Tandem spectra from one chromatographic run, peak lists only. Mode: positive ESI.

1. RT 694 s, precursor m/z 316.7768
80.9447  827 | 82.9449  880 | 107.0557  760 | 111.0621  654 | 120.0875  640 | 124.0871  854 | 138.9046  733 | 139.1183  520 | 145.1710  880 | 149.0698  733 | 161.1214  587 | 166.1306  654 | 168.0861  827 | 175.1062  973 | 176.0940  507 | 183.1145  880 | 187.0673  720 | 195.0656  787 | 198.8513  680 | 200.0388  747 | 200.8578  560 | 202.0823  627 | 212.1170  454 | 213.1122  934 | 230.1330  921 | 232.9825  854 | 237.1216  707 | 245.1155  880 | 253.1381  921 | 255.1313  547 | 256.1182  1000 | 277.1429  747 | 278.1398  600 | 296.0428  747 | 303.8820  467 | 315.1872  787

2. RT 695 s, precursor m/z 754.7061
147.0187  124 | 175.0009  117 | 191.9574  104 | 232.7883  106 | 254.8226  344 | 256.8220  313 | 258.8147  200 | 260.8144  106 | 312.7827  143 | 314.7782  169 | 336.8758  107 | 370.7427  161 | 372.7369  219 | 374.7360  280 | 376.7324  256 | 378.7312  215 | 410.1343  120 | 428.7013  222 | 429.7413  183 | 430.6977  643 | 432.6926  979 | 434.6896  594 | 436.6913  148 | 439.3442  104 | 482.7247  113 | 485.6948  167 | 486.6580  765 | 487.6922  285 | 488.6575  1000 | 489.6792  215 | 490.6529  920 | 492.6539  287 | 494.2337  111 | 541.6486  122 | 544.6204  248 | 546.6166  294

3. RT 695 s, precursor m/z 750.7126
122.0363  109 | 137.9648  91 | 198.8631  104 | 216.9180  98 | 221.0805  113 | 233.0210  107 | 235.1326  107 | 254.8272  120 | 256.8169  180 | 268.0942  94 | 315.0685  120 | 343.1142  121 | 348.7191  112 | 370.7390  271 | 371.7824  109 | 372.7388  657 | 373.7773  167 | 374.7324  335 | 376.7396  159 | 378.7235  181 | 425.7361  228 | 427.7361  197 | 428.7032  227 | 429.7312  104 | 430.6955  1000 | 430.7510  112 | 432.6940  568 | 434.6937  261 | 481.6993  167 | 483.7042  209 | 485.6958  187 | 486.6596  296 | 487.6951  164 | 488.6582  296 | 505.3525  93 | 554.4528  94

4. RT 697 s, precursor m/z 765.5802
80.9473  278 | 101.0683  141 | 196.8611  247 | 198.8592  159 | 254.8237  595 | 256.8185  447 | 314.7848  203 | 338.1623  161 | 364.8193  234 | 370.7396  418 | 372.7379  269 | 372.7786  150 | 374.7330  163 | 392.8638  143 | 428.7011  326 | 430.6948  482 | 432.6932  1000 | 434.6909  502 | 436.6841  152 | 444.6861  161 | 448.7031  154 | 471.7682  143 | 482.5411  145 | 486.6613  229 | 488.6549  421 | 490.6573  526 | 533.0724  145 | 546.6122  306 | 548.6117  548 | 550.6097  678 | 552.6035  529 | 604.5768  326 | 606.5701  723 | 606.6679  196 | 610.5519  183 | 662.5295  161

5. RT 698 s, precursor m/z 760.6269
156.8333  134 | 198.8607  199 | 200.8597  136 | 205.0437  177 | 218.0793  138 | 220.8829  151 | 254.8270  324 | 258.8190  270 | 260.8193  184 | 294.3254  134 | 314.7781  184 | 332.7734  177 | 346.1630  140 | 370.7382  181 | 372.7393  594 | 374.7330  315 | 376.1440  136 | 428.6996  227 | 430.6975  598 | 432.6950  456 | 434.6899  283 | 436.6831  216 | 438.6799  149 | 486.6617  184 | 487.7047  147 | 488.6542  549 | 490.6518  963 | 492.6524  789 | 543.6708  140 | 544.6218  436 | 546.6165  1000 | 548.6121  983 | 548.7021  160 | 550.6095  173 | 552.5037  136 | 606.5780  199

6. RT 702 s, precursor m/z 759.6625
80.9459  116 | 148.9026  110 | 198.8571  191 | 221.1371  143 | 254.8246  205 | 256.8191  376 | 258.8192  357 | 260.8181  112 | 314.7777  212 | 332.7444  114 | 341.2027  125 | 346.3035  114 | 362.8509  120 | 370.7374  125 | 372.7377  125 | 374.7345  228 | 376.7254  139 | 385.9182  118 | 420.7788  114 | 428.6960  247 | 430.6955  440 | 432.6944  450 | 434.6918  284 | 436.6855  168 | 447.2888  151 | 486.6640  434 | 488.6541  307 | 490.6530  1000 | 544.6146  220 | 546.6168  565 | 548.6115  869 | 550.6113  182 | 550.6782  112 | 570.9669  116 | 599.6129  114 | 604.5703  112

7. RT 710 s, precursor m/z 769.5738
138.9171  219 | 198.8604  478 | 219.1347  236 | 254.8229  495 | 256.8210  556 | 258.8126  330 | 312.7879  330 | 339.7946  320 | 367.7827  290 | 370.7386  374 | 370.8046  229 | 372.7417  599 | 374.7348  239 | 425.7729  236 | 430.6978  1000 | 432.6954  451 | 434.6928  283 | 450.6696  219 | 451.7759  296 | 475.8035  222 | 488.6535  394 | 490.6541  542 | 492.6512  576 | 494.6563  465 | 534.0045  212 | 544.6177  300 | 546.6169  542 | 548.6052  377 | 550.6108  354 | 552.6054  283 | 604.5812  380 | 606.5701  545 | 608.5663  609 | 610.5627  219 | 662.5408  242 | 666.5418  293

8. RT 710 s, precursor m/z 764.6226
82.9416  131 | 193.1165  129 | 198.8584  219 | 243.1595  121 | 245.1785  129 | 254.8268  179 | 256.8192  386 | 258.8187  253 | 260.8152  121 | 313.2267  121 | 327.1444  125 | 365.7873  211 | 370.7450  169 | 372.7421  288 | 374.7358  171 | 376.7310  193 | 378.7258  139 | 395.1502  173 | 428.7005  237 | 430.6935  328 | 432.6978  499 | 434.6911  139 | 446.6763  163 | 452.2344  127 | 488.6562  489 | 490.7456  135 | 492.6510  459 | 546.6168  485 | 548.6123  489 | 550.6107  1000 | 552.6049  292 | 604.5684  308 | 604.6768  149 | 606.5729  312 | 608.5574  149 | 660.6223  139

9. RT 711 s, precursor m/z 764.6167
68.8822  165 | 80.9476  202 | 95.0840  151 | 125.0568  176 | 196.8664  181 | 198.8642  220 | 216.9211  165 | 254.8235  422 | 256.8216  1000 | 258.8177  276 | 260.8099  250 | 312.7820  378 | 314.7841  155 | 316.7775  190 | 318.7771  197 | 365.0768  162 | 370.7468  202 | 372.7423  281 | 374.7412  262 | 376.7184  174 | 428.7068  244 | 430.6989  534 | 432.6933  271 | 436.6888  186 | 446.6813  299 | 486.6599  183 | 488.6554  513 | 492.6523  404 | 544.6172  183 | 546.6127  443 | 548.6115  763 | 550.6119  626 | 552.6063  290 | 604.5720  360 | 606.5723  446 | 608.5622  202

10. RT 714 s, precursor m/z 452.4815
80.0396  81 | 80.9421  85 | 87.9742  97 | 102.0917  63 | 138.9049  63 | 140.9007  72 | 145.9719  84 | 152.1434  68 | 189.0134  53 | 191.0604  87 | 200.2016  93 | 200.2093  91 | 214.1191  93 | 222.8394  69 | 228.2328  100 | 233.0702  82 | 254.8168  66 | 256.2667  87 | 256.8230  110 | 257.2620  62 | 258.8339  59 | 266.0473  60 | 266.8423  66 | 277.0962  81 | 279.1616  59 | 284.2971  74 | 298.3110  82 | 307.1443  90 | 338.1755  85 | 354.8780  68 | 358.9941  71 | 398.1257  78 | 403.1790  59 | 410.1741  53 | 423.2278  50 | 452.4812  1000

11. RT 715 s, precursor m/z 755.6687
200.8547  78 | 205.0231  81 | 212.0241  93 | 254.8206  79 | 256.8217  152 | 258.8126  122 | 260.8174  81 | 292.0441  99 | 304.9916  105 | 312.7782  194 | 350.3018  87 | 355.2638  118 | 370.7386  101 | 374.7422  137 | 376.7660  81 | 425.1848  81 | 428.6977  142 | 429.7414  78 | 430.6989  406 | 431.7354  128 | 432.6920  429 | 434.6945  351 | 436.6822  128 | 437.9116  87 | 440.6697  79 | 485.6946  181 | 486.6617  168 | 487.6919  122 | 488.6526  1000 | 490.6536  511 | 492.6508  211 | 538.8273  83 | 541.6556  91 | 544.6127  254 | 546.6160  121 | 552.3152  91

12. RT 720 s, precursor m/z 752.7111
215.1300  130 | 254.8210  289 | 256.1008  107 | 256.8241  193 | 283.2588  119 | 285.9114  108 | 314.7812  184 | 370.7413  188 | 372.7386  245 | 374.7345  334 | 376.7372  112 | 381.7584  126 | 389.2128  110 | 415.0403  108 | 427.7424  233 | 428.7022  318 | 430.6981  854 | 431.7335  166 | 432.6918  1000 | 434.6953  365 | 436.6870  249 | 481.7010  116 | 482.7423  137 | 485.3298  134 | 485.6932  190 | 486.6579  357 | 487.6855  186 | 488.6550  469 | 489.6866  119 | 490.6504  202 | 492.6529  157 | 506.7076  110 | 538.7138  146 | 541.6585  123 | 543.6608  170 | 694.2797  112

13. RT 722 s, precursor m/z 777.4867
138.9086  142 | 140.9000  151 | 173.1468  136 | 198.8605  228 | 254.8235  389 | 256.8199  1000 | 258.8221  173 | 312.7812  147 | 314.7755  228 | 316.7766  153 | 341.2098  136 | 370.7433  341 | 372.7453  521 | 374.7337  562 | 376.7328  348 | 425.7474  136 | 428.7005  273 | 430.7006  217 | 430.7769  142 | 432.6951  407 | 434.6928  201 | 436.6794  177 | 457.7754  149 | 457.8094  131 | 486.6612  265 | 488.6553  280 | 494.6571  168 | 496.6512  158 | 513.6837  129 | 538.6899  158 | 548.6050  168 | 550.6101  232 | 552.5980  203 | 604.5767  177 | 606.5688  158 | 722.4941  155

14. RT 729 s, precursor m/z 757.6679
122.8437  84 | 138.9053  85 | 198.8632  85 | 233.1983  82 | 239.9707  99 | 254.8237  240 | 256.8198  175 | 261.1039  99 | 286.1336  94 | 295.1103  94 | 307.1869  96 | 356.0708  88 | 370.7368  234 | 372.7367  340 | 376.7350  149 | 380.0014  82 | 383.7954  84 | 428.6973  151 | 430.6925  535 | 430.7540  107 | 432.6908  535 | 434.6868  251 | 436.6887  85 | 464.2205  85 | 467.0774  84 | 486.6571  332 | 487.6920  91 | 488.6563  584 | 490.6524  1000 | 543.6630  107 | 544.6174  215 | 544.6631  100 | 545.6478  82 | 546.5576  97 | 546.6144  221 | 548.6127  226

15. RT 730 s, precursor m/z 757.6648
117.0894  208 | 124.8590  136 | 133.0845  128 | 186.1171  166 | 191.1048  121 | 196.8688  164 | 200.8580  247 | 233.0222  134 | 233.0798  134 | 249.0058  128 | 254.8235  351 | 256.8177  419 | 258.8172  255 | 260.8139  119 | 312.7879  177 | 314.7704  164 | 363.9193  128 | 370.7423  230 | 372.7372  145 | 374.7338  174 | 428.7014  347 | 430.6973  649 | 432.6978  432 | 434.6923  347 | 436.6933  206 | 474.9115  136 | 486.6570  551 | 487.6902  185 | 488.6570  806 | 490.6505  1000 | 494.0354  132 | 506.3590  121 | 544.6232  187 | 545.0572  119 | 546.6146  551 | 548.6185  292

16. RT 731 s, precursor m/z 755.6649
101.0580  123 | 106.9631  99 | 109.0788  123 | 138.9051  128 | 168.0450  93 | 184.9743  97 | 195.0878  97 | 196.8656  175 | 198.8597  120 | 212.0418  96 | 225.9635  94 | 254.8206  233 | 256.8226  244 | 316.7823  107 | 358.9795  132 | 370.7376  139 | 372.7372  303 | 374.1952  88 | 374.7374  201 | 376.7305  94 | 378.7388  96 | 428.6976  316 | 430.6994  415 | 432.6958  660 | 434.6891  447 | 436.6897  249 | 444.9034  108 | 483.6994  115 | 485.6963  121 | 486.6575  281 | 488.6553  560 | 490.6519  1000 | 540.7058  96 | 544.6254  96 | 546.6099  185 | 548.6174  94

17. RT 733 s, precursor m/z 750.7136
170.1287  127 | 192.0597  127 | 196.8634  272 | 198.8582  218 | 215.1391  148 | 254.0408  123 | 254.8244  158 | 256.8247  324 | 258.8152  131 | 291.2167  137 | 295.1548  137 | 356.1422  125 | 370.7383  293 | 372.7403  562 | 374.7343  559 | 378.7412  191 | 395.1933  148 | 425.7433  235 | 427.7374  229 | 428.7001  509 | 430.6989  1000 | 432.6964  648 | 432.7628  129 | 434.6900  341 | 457.9546  121 | 481.6998  195 | 483.6965  148 | 485.7024  256 | 485.7467  125 | 486.4173  133 | 486.6622  264 | 488.6588  457 | 490.6814  123 | 538.7029  181 | 559.5113  177 | 683.4445  141

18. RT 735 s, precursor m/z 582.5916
95.0842  114 | 133.0940  106 | 147.0554  84 | 148.0212  90 | 162.0518  123 | 172.0347  110 | 176.0716  101 | 200.8556  108 | 221.1433  95 | 231.0605  95 | 233.0349  103 | 235.0298  103 | 245.7267  82 | 249.1225  126 | 254.0506  95 | 275.2178  117 | 281.2946  163 | 282.2793  1000 | 283.2833  165 | 287.9730  101 | 291.1832  119 | 299.3049  302 | 310.3101  106 | 321.1820  97 | 333.1258  95 | 344.1397  92 | 348.9764  117 | 349.2475  90 | 468.7337  84 | 517.0170  114 | 537.5280  123 | 538.5387  99 | 539.5405  92 | 539.5728  108 | 579.5497  103 | 580.6605  93

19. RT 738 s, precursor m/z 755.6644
99.0533  122 | 107.9704  120 | 198.8591  293 | 212.9566  124 | 254.8215  431 | 254.8563  134 | 256.8209  634 | 258.8188  233 | 312.7789  230 | 316.7708  113 | 370.7379  198 | 372.7391  221 | 374.7356  311 | 376.7343  269 | 377.7668  117 | 378.7233  118 | 425.7536  129 | 428.7020  318 | 429.7247  136 | 430.6950  880 | 432.6902  567 | 434.6922  488 | 436.6808  200 | 450.7488  122 | 483.6942  200 | 486.6582  412 | 487.6943  254 | 488.6532  1000 | 488.7342  127 | 489.6980  219 | 490.6506  959 | 541.6600  193 | 543.6479  150 | 544.6152  251 | 546.6115  253 | 552.6171  111

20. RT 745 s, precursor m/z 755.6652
186.0624  132 | 196.8623  196 | 198.8651  244 | 232.0625  153 | 254.8215  260 | 256.8192  363 | 260.8109  164 | 293.1049  176 | 314.7818  224 | 316.8029  128 | 318.7696  128 | 348.9450  128 | 372.7439  183 | 374.7306  151 | 376.7399  313 | 378.0150  144 | 385.7765  144 | 428.7034  208 | 430.6940  575 | 432.6947  756 | 434.6878  557 | 436.6818  153 | 480.1273  130 | 486.6574  375 | 487.6985  167 | 488.6577  858 | 489.6892  139 | 490.6536  1000 | 492.1934  137 | 492.6520  386 | 494.6573  162 | 545.6462  178 | 546.6085  276 | 548.6049  151 | 564.1221  144 | 666.5082  146

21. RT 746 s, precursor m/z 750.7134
113.0594  98 | 198.8630  156 | 200.8640  90 | 205.8901  96 | 208.8960  119 | 256.8218  223 | 267.0771  90 | 302.7265  113 | 312.7855  135 | 314.7775  155 | 318.7686  99 | 341.1627  101 | 343.0120  88 | 351.2152  98 | 369.7976  136 | 370.7367  257 | 371.7754  90 | 372.7351  494 | 374.7345  229 | 376.7279  183 | 378.7628  94 | 423.7448  107 | 425.7494  115 | 426.7783  98 | 427.7344  220 | 428.6985  265 | 429.7319  159 | 430.6977  799 | 432.6917  1000 | 434.6910  98 | 436.2924  91 | 483.7013  108 | 485.6920  166 | 486.6571  325 | 488.6541  292 | 574.8834  91

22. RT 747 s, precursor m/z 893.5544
148.0814  77 | 168.0426  91 | 256.8181  91 | 258.8154  69 | 259.0201  66 | 269.2709  103 | 270.1883  61 | 328.9261  75 | 351.1813  69 | 355.9095  61 | 356.8176  68 | 370.7366  77 | 374.7265  114 | 394.1940  68 | 400.8245  75 | 436.6740  69 | 508.3382  68 | 516.6590  64 | 539.2446  1000 | 539.3179  61 | 539.3572  61 | 540.2437  415 | 541.2510  134 | 543.1146  93 | 548.6149  65 | 583.2332  114 | 584.6468  75 | 602.5807  69 | 606.5731  65 | 608.5858  68 | 615.2611  540 | 616.2578  73 | 617.2870  70 | 666.5283  110 | 850.5555  72 | 893.5531  416

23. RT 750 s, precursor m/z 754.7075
120.9739  113 | 140.9064  106 | 232.1979  122 | 254.8208  158 | 256.8200  300 | 258.8145  125 | 308.2299  132 | 314.7768  135 | 326.0738  115 | 329.1141  122 | 370.7395  214 | 372.7389  219 | 374.7426  134 | 376.7362  168 | 378.7202  146 | 428.6973  217 | 429.7336  161 | 430.7000  402 | 432.3362  108 | 432.6944  476 | 434.6933  444 | 436.6854  132 | 461.3132  113 | 469.7324  106 | 481.7005  113 | 483.7003  134 | 485.6986  135 | 486.6589  279 | 487.6966  217 | 488.6572  1000 | 488.9022  103 | 489.6889  123 | 490.6541  540 | 492.7513  99 | 542.7170  101 | 752.6672  118

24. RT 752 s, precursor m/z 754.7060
80.9457  139 | 133.0867  128 | 147.0501  149 | 186.1223  171 | 196.8717  188 | 198.8669  139 | 233.0257  227 | 254.8241  316 | 256.8209  660 | 258.8209  123 | 272.7983  121 | 288.1272  125 | 356.4192  128 | 372.7339  366 | 374.7374  253 | 428.6971  355 | 429.7898  123 | 430.6951  667 | 431.7193  149 | 432.6894  1000 | 434.6893  866 | 436.6852  286 | 478.7394  132 | 485.6951  275 | 486.6546  524 | 487.6952  245 | 488.6579  530 | 488.7175  212 | 490.6517  565 | 523.0670  173 | 537.7302  121 | 540.6890  134 | 544.6180  258 | 546.6135  193 | 546.8680  125 | 630.9944  119

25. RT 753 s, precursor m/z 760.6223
80.9433  226 | 123.0353  177 | 163.0625  213 | 173.0185  229 | 195.1516  255 | 196.8652  455 | 254.8223  671 | 258.8185  274 | 283.8276  213 | 302.8916  216 | 312.7797  223 | 314.7801  581 | 316.7741  177 | 335.8585  226 | 351.9559  210 | 370.7424  293 | 372.7366  429 | 374.7471  264 | 388.7095  203 | 415.8585  197 | 430.6973  681 | 432.6954  578 | 434.6971  461 | 438.6776  194 | 486.6519  397 | 488.6502  729 | 490.6516  980 | 494.4810  206 | 544.6134  255 | 545.6564  226 | 546.6177  732 | 547.6512  197 | 548.6111  1000 | 550.6072  687 | 602.5942  177 | 604.5646  264

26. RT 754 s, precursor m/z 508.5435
79.9259  95 | 80.9469  125 | 110.0984  105 | 117.0527  150 | 163.0219  68 | 178.9571  80 | 185.0607  102 | 185.9027  78 | 196.8632  103 | 206.8961  77 | 208.8896  115 | 211.0673  62 | 213.0108  98 | 227.0793  63 | 233.0188  78 | 254.2494  100 | 256.2672  273 | 257.1069  80 | 260.8080  88 | 267.1251  70 | 270.3152  108 | 271.2704  63 | 272.9592  83 | 273.9322  83 | 279.1186  70 | 296.1556  77 | 299.3388  62 | 305.9264  90 | 307.1376  95 | 333.1500  62 | 337.1129  73 | 355.1068  68 | 410.4644  62 | 449.2366  75 | 506.3449  90 | 508.5486  1000

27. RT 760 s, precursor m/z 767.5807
138.9059  151 | 196.8643  245 | 198.8616  185 | 254.8252  1000 | 256.8200  563 | 258.8176  503 | 260.8167  219 | 299.1644  153 | 312.7854  290 | 314.7780  332 | 314.8296  165 | 316.7816  225 | 370.7421  457 | 372.7396  408 | 374.7374  640 | 376.7314  223 | 378.7229  161 | 428.6971  288 | 430.6992  582 | 432.6931  374 | 432.7745  153 | 434.6976  256 | 448.6741  151 | 486.6585  143 | 488.6537  392 | 490.6560  316 | 494.6524  253 | 544.6160  165 | 546.6118  235 | 548.6133  223 | 550.6129  465 | 552.6057  505 | 606.5726  324 | 608.5707  256 | 610.5565  173 | 612.5754  189

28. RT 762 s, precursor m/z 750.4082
137.8555  121 | 196.8605  160 | 245.0167  144 | 254.8207  381 | 256.8207  137 | 275.7720  123 | 302.9653  125 | 370.7370  367 | 371.7819  167 | 372.7392  460 | 372.7748  261 | 374.7375  333 | 376.7350  377 | 423.7534  206 | 425.7398  360 | 428.6993  489 | 429.7388  144 | 430.6982  927 | 431.7333  146 | 432.6947  946 | 434.6890  190 | 436.6871  125 | 480.7498  152 | 482.7430  206 | 483.6985  202 | 485.6984  208 | 486.6642  163 | 488.6515  298 | 513.6955  123 | 518.5955  131 | 709.3823  1000 | 710.3852  592 | 711.3821  465 | 712.3851  233 | 713.3786  169 | 715.2420  148

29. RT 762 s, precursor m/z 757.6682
147.0168  143 | 189.0606  147 | 196.8638  182 | 229.0343  163 | 254.8233  335 | 256.8201  275 | 258.8202  284 | 314.7771  241 | 316.7795  155 | 337.7968  145 | 341.8167  147 | 352.8490  129 | 370.7342  298 | 371.9386  141 | 372.8209  137 | 374.7307  257 | 376.7387  200 | 428.7076  282 | 430.6960  239 | 432.6932  443 | 434.6856  482 | 436.6920  161 | 436.7702  143 | 449.8492  131 | 485.7007  182 | 486.6618  204 | 487.6925  165 | 488.6558  1000 | 490.6561  941 | 492.6531  694 | 541.6497  157 | 544.6256  212 | 546.6138  476 | 546.7164  137 | 548.6110  200 | 640.8969  135

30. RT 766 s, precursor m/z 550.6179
80.9456  81 | 115.0694  112 | 133.0852  97 | 134.0145  112 | 138.9001  97 | 140.9033  149 | 147.0136  101 | 147.0883  105 | 151.0101  109 | 167.0411  78 | 168.0368  109 | 175.0374  85 | 185.7885  101 | 198.8610  229 | 215.0303  138 | 233.0214  91 | 237.1176  103 | 250.9253  95 | 254.8306  99 | 256.8155  157 | 258.8166  182 | 282.3455  87 | 297.1617  99 | 307.9981  103 | 308.8674  87 | 315.2195  83 | 333.1675  91 | 435.2363  109 | 438.2939  130 | 440.1645  85 | 487.4329  93 | 509.5607  105 | 529.0020  107 | 548.3416  120 | 548.6022  114 | 550.6249  1000

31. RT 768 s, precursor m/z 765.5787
196.7990  132 | 196.8651  200 | 200.8548  210 | 208.8867  178 | 254.8211  423 | 256.8202  588 | 258.8161  342 | 286.1935  127 | 305.9367  127 | 314.7758  136 | 316.7731  144 | 335.1520  140 | 364.8408  127 | 372.7384  340 | 374.7351  253 | 390.8613  130 | 419.2216  127 | 428.6935  259 | 430.6960  338 | 432.6910  603 | 434.6917  348 | 436.6870  212 | 446.6574  144 | 448.6716  125 | 486.6574  257 | 488.6502  463 | 490.6533  278 | 544.6127  183 | 546.6145  282 | 548.6156  1000 | 550.6141  603 | 552.6006  329 | 571.2031  123 | 604.5725  282 | 606.5588  304 | 608.5677  208

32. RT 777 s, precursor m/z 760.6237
82.9578  140 | 198.8572  145 | 225.0516  147 | 254.8310  190 | 256.8174  400 | 260.8084  166 | 312.7762  246 | 316.7746  207 | 348.9303  140 | 372.7322  369 | 374.7307  210 | 376.7293  214 | 415.0206  178 | 421.1133  147 | 428.7020  164 | 430.6960  846 | 432.6942  429 | 434.6917  183 | 436.7530  154 | 438.7308  154 | 486.6601  328 | 488.6577  595 | 489.6954  178 | 490.6544  832 | 497.0359  140 | 510.7165  142 | 533.1406  154 | 541.6564  166 | 543.6553  140 | 544.6138  361 | 546.6133  610 | 547.6503  147 | 548.6070  1000 | 550.6045  523 | 602.5730  186 | 758.5404  142

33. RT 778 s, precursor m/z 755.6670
147.0103  165 | 168.0400  146 | 171.9849  117 | 178.0942  137 | 209.9919  120 | 238.1328  120 | 254.8203  370 | 256.8230  289 | 258.8197  215 | 260.8104  159 | 270.0413  146 | 345.3387  115 | 359.1948  115 | 372.7362  293 | 374.7401  159 | 378.7238  130 | 392.3452  115 | 428.7014  246 | 430.6948  341 | 432.6915  459 | 434.6896  350 | 435.3582  130 | 436.6920  180 | 438.0417  143 | 452.8005  126 | 483.6852  143 | 485.6945  178 | 486.6581  244 | 487.6877  172 | 488.6573  809 | 490.6519  1000 | 526.8116  115 | 543.6569  352 | 544.6197  189 | 546.6164  196 | 751.6415  150

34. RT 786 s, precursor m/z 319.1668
72.0172  68 | 109.0997  103 | 121.0721  88 | 148.0838  68 | 174.1214  80 | 176.1100  74 | 193.7687  68 | 194.1369  99 | 196.1028  117 | 197.0956  97 | 198.0914  96 | 212.1061  123 | 213.1098  374 | 214.1183  88 | 215.0942  78 | 216.1315  100 | 219.1167  93 | 229.0671  116 | 231.1900  84 | 236.1091  97 | 237.1144  255 | 237.1478  90 | 238.1132  81 | 260.1058  117 | 261.1105  87 | 262.1157  138 | 264.1481  93 | 272.1228  71 | 277.1366  86 | 278.1404  162 | 287.8308  78 | 291.1826  68 | 301.1385  96 | 302.1344  145 | 302.1972  78 | 319.1667  1000

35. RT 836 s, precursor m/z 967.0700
532.9237  80 | 603.7170  85 | 628.6096  111 | 633.5283  75 | 650.7656  99 | 653.6796  97 | 665.8469  101 | 666.9861  85 | 674.8021  80 | 687.8568  138 | 700.5208  97 | 714.5645  109 | 725.6116  65 | 728.6456  106 | 799.6609  147 | 807.5444  70 | 807.7365  138 | 837.5080  87 | 839.9547  162 | 853.9662  114 | 858.6547  72 | 862.6085  89 | 893.6568  89 | 912.9841  111 | 914.8530  70 | 920.7970  68 | 920.8453  142 | 921.1831  75 | 921.8831  109 | 922.0193  1000 | 922.1100  169 | 922.2755  80 | 923.0077  498 | 923.9847  63 | 924.2143  121 | 926.0463  80

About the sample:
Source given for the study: Porites
Instrument: maXis
Sample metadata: method: maXis QTOF
Dataset: Coral Interface Metabolomics
Keywords: Coral
